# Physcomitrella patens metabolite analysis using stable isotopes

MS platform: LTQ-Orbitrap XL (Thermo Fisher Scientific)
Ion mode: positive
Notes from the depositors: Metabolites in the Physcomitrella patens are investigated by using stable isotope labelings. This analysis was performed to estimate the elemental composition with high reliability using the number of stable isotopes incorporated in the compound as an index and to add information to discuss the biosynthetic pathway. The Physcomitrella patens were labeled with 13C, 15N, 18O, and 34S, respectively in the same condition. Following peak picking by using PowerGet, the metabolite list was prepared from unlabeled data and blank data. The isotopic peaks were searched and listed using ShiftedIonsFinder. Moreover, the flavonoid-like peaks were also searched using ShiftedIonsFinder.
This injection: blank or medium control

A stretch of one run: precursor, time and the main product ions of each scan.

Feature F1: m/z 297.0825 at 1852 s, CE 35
279.201 10
281.107 100

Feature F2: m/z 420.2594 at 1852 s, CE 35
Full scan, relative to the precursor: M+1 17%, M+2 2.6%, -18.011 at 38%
169.080 4
171.102 4
243.135 4
281.247 3
339.333 16
356.676 34
357.306 100
374.684 10
375.343 4
401.961 14

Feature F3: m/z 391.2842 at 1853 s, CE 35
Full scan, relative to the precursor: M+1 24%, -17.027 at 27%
149.083 100
167.066 23
259.910 11
278.902 35
297.935 9
299.027 14
309.116 9
326.949 21
345.092 16
373.106 12

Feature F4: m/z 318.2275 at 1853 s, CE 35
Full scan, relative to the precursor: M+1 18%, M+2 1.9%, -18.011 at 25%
140.909 12
155.083 12
159.169 15
237.205 15
255.021 87
272.316 15
273.035 100
277.047 15
300.148 31
301.130 18

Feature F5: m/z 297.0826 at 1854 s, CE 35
279.149 10
281.129 100

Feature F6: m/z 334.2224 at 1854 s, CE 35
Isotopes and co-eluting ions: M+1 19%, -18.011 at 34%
111.118 31
113.100 23
186.941 9
213.095 13
260.721 9
271.253 51
288.881 100
292.993 12
316.084 60
316.774 19

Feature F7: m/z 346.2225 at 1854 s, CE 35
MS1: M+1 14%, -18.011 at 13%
183.052 11
241.280 8
265.133 37
283.112 100
301.068 90
302.132 9
325.997 9
328.136 47
329.136 17
339.871 13

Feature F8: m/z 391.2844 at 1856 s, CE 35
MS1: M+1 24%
149.135 100
166.949 24
279.035 31
298.097 12
298.868 8
309.076 10
327.021 24
345.072 11
372.089 8
373.169 12

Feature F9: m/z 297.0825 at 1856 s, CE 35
279.166 11
281.026 100

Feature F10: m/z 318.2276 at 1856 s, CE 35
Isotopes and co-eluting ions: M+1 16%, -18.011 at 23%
123.042 14
137.148 12
159.047 10
214.818 23
237.116 17
254.994 100
273.137 63
276.902 20
300.254 23
301.190 21

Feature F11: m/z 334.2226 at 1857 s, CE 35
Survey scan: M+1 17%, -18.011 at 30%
111.145 27
113.078 55
123.042 24
230.983 26
253.101 34
270.885 68
288.104 34
288.867 100
298.716 18
316.132 56

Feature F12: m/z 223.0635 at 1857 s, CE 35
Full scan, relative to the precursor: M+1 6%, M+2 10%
183.964 5
207.096 5
209.016 100
211.166 8

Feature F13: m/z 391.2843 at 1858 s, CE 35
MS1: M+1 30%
149.019 100
167.047 26
278.963 40
296.960 6
297.916 11
298.982 10
326.984 23
344.892 11
372.201 9
374.209 6

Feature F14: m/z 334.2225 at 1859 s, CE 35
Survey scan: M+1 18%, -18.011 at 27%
97.025 15
113.019 30
171.040 18
213.014 23
271.069 56
288.088 24
288.846 100
292.954 30
316.131 91
317.012 23

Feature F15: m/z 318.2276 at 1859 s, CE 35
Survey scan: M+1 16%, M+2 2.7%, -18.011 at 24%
137.183 21
177.084 7
214.805 29
237.058 17
255.027 68
272.875 100
273.794 6
277.061 18
300.031 19
301.050 16

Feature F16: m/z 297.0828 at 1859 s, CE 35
279.275 9
281.068 100

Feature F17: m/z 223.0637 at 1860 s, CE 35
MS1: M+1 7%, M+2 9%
184.037 7
207.137 6
209.042 100
211.137 9

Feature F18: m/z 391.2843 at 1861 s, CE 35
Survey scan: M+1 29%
149.030 100
167.053 28
278.997 26
298.017 10
298.965 8
309.104 9
327.109 26
344.938 13
371.939 7
373.167 12

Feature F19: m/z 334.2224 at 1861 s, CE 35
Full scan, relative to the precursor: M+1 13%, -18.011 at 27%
96.957 16
111.136 18
153.025 16
171.018 13
186.836 15
252.997 27
270.926 85
288.872 100
292.866 32
316.036 72

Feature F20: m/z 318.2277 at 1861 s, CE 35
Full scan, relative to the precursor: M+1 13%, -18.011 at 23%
122.994 18
137.112 24
141.034 13
159.007 19
179.194 11
215.115 27
272.790 100
276.908 16
300.070 23
300.930 24

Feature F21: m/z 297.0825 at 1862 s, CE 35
279.295 7
281.084 100

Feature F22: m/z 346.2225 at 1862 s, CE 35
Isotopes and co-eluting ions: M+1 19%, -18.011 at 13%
155.075 15
243.068 8
247.251 8
265.208 17
283.100 79
299.724 17
301.072 100
310.167 10
310.843 26
328.093 52

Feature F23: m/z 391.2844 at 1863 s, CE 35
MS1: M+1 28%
149.093 100
166.966 19
278.946 36
298.110 14
299.076 10
309.023 7
327.113 21
344.965 16
371.931 7
373.011 11

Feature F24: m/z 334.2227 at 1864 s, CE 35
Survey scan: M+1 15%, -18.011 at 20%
97.113 23
113.069 42
171.167 21
253.142 36
270.775 100
288.073 27
289.151 85
292.860 23
316.127 54
316.995 20

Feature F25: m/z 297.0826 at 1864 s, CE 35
279.146 13
281.104 100

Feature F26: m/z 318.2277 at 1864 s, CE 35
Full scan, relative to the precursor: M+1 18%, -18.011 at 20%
123.087 7
159.120 9
214.928 18
237.025 8
255.096 60
257.827 8
272.899 100
277.051 10
300.066 18
300.928 16

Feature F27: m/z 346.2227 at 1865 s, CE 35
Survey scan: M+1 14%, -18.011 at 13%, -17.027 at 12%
209.084 13
225.150 14
241.194 16
265.087 19
283.068 100
301.212 53
305.033 16
328.063 54
329.012 16
337.266 15

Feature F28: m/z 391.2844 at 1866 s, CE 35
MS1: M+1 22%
149.014 100
167.053 24
278.922 37
298.083 16
299.049 12
309.027 9
326.948 20
328.843 7
344.984 17
373.111 11

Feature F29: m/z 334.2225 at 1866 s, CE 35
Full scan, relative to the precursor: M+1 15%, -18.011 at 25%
111.126 33
113.055 52
212.976 23
229.150 16
271.044 100
276.110 17
288.891 61
293.118 16
316.072 73
325.377 17

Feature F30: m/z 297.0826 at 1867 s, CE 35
279.134 12
281.091 100

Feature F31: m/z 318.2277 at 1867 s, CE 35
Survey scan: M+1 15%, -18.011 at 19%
141.173 17
237.219 25
241.010 11
254.300 42
255.094 57
272.295 37
273.055 100
276.784 22
300.130 35
301.000 23

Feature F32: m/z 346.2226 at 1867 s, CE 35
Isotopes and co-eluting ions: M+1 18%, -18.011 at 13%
223.110 7
265.052 10
267.058 7
283.090 100
299.976 8
301.081 71
302.277 9
309.897 8
327.831 31
328.774 28

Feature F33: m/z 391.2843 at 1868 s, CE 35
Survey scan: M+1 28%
149.047 100
166.969 24
259.928 9
260.741 13
278.950 43
297.996 12
299.012 14
326.997 23
345.005 13
372.178 11

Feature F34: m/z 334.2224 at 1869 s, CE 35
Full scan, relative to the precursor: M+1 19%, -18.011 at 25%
111.062 36
113.077 77
123.091 28
193.216 28
252.983 38
270.184 29
271.039 94
288.994 88
299.107 32
316.172 100

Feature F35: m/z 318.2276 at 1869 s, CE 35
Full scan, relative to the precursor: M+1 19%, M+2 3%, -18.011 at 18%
123.062 11
137.176 9
158.975 11
214.868 13
254.871 81
272.031 10
272.892 100
276.862 22
300.217 29
301.120 9

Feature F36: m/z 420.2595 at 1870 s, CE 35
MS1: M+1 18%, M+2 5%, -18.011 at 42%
157.072 3
339.113 26
357.043 100
375.045 15
378.787 4
384.055 4
402.216 11
411.431 3

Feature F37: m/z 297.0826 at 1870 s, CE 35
279.194 12
281.086 100

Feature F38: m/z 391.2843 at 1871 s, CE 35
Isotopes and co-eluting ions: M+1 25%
149.152 100
166.980 23
278.905 37
297.128 7
298.051 10
309.295 7
326.993 21
344.962 15
372.001 11
373.045 13

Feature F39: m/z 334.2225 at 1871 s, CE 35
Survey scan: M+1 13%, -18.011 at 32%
111.043 27
123.067 19
171.097 19
187.170 18
253.137 28
270.997 100
289.166 73
315.980 57
316.959 45
319.258 29

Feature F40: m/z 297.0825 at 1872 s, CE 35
279.320 9
281.095 100

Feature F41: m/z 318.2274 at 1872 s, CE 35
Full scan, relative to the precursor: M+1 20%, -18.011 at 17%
159.123 8
219.258 11
237.062 16
241.141 7
255.042 72
273.042 100
276.936 28
283.048 10
300.061 42
301.137 18

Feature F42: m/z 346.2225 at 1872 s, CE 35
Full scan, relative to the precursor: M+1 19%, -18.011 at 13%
136.957 12
241.039 8
265.110 15
267.017 8
283.175 100
300.949 97
310.119 22
316.877 8
328.236 89
329.143 24

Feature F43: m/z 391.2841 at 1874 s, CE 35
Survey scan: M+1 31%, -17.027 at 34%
149.066 100
166.939 20
259.913 11
260.737 12
279.088 35
297.942 10
299.035 13
327.114 19
344.892 17
372.208 10

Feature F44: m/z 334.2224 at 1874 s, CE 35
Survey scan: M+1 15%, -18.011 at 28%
113.045 56
123.113 14
260.074 18
271.000 100
289.011 42
291.076 14
292.917 19
314.266 13
316.060 53
317.091 33

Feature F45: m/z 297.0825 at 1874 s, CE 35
279.201 10
281.089 100

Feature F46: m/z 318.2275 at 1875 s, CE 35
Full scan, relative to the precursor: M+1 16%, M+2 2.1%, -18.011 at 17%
123.086 12
159.019 13
214.975 39
237.062 11
254.246 26
255.161 88
272.853 100
277.055 13
300.252 33
301.071 28

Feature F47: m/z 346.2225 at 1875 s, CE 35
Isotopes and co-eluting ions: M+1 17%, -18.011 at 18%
237.246 6
247.196 10
254.896 6
265.327 22
283.215 61
286.264 6
300.968 100
310.191 8
328.225 44
328.952 22

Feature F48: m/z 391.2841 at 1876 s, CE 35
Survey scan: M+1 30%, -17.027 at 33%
149.106 100
166.985 20
278.947 37
298.025 16
298.950 12
308.994 8
327.222 12
345.085 9
373.068 9
374.338 6

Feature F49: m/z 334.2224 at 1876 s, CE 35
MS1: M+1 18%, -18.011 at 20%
111.114 33
113.049 71
170.909 16
180.978 15
260.176 13
270.892 100
288.967 66
293.037 36
316.079 73
317.068 26

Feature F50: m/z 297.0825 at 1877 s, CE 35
279.202 10
281.091 100

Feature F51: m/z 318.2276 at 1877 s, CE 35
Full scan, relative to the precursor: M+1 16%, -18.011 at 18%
123.056 8
137.040 13
155.119 11
215.142 14
237.070 8
255.084 46
272.915 100
276.938 18
300.289 27
301.058 15

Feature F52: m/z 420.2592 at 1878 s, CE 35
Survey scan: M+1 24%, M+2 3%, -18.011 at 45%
169.201 3
290.209 3
300.291 4
338.856 8
357.076 100
374.934 19
379.055 5
402.133 14

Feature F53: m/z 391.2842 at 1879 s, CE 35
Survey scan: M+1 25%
149.100 100
167.060 27
279.003 33
298.020 12
326.975 19
328.976 8
345.012 16
347.108 7
371.991 8
372.992 8

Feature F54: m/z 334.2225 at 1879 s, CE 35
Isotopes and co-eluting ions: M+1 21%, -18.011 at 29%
111.104 36
113.121 80
121.003 25
123.151 16
170.940 35
259.884 18
270.720 92
288.861 100
293.134 38
316.026 67

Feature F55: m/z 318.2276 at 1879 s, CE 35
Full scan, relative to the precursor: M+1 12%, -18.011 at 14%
123.115 9
137.074 7
140.924 10
183.216 6
215.099 17
237.172 6
255.191 35
272.846 100
277.094 7
300.160 18

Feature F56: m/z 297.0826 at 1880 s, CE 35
281.068 100

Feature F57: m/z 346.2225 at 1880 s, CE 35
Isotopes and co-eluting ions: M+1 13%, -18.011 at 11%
165.031 8
240.966 22
265.180 16
271.778 8
282.976 100
301.305 52
316.253 8
327.309 21
328.079 44
337.341 8

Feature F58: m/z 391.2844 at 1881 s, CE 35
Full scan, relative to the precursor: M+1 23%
149.028 100
167.168 20
278.964 38
297.144 9
297.988 12
299.070 9
326.964 21
344.803 12
372.204 10
373.080 9

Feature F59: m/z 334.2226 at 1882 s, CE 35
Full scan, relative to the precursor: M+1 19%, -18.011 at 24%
97.039 21
101.060 31
111.095 20
113.013 78
170.992 27
270.882 100
289.053 35
292.945 23
315.804 27
316.776 30

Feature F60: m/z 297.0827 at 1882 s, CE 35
279.133 10
281.121 100
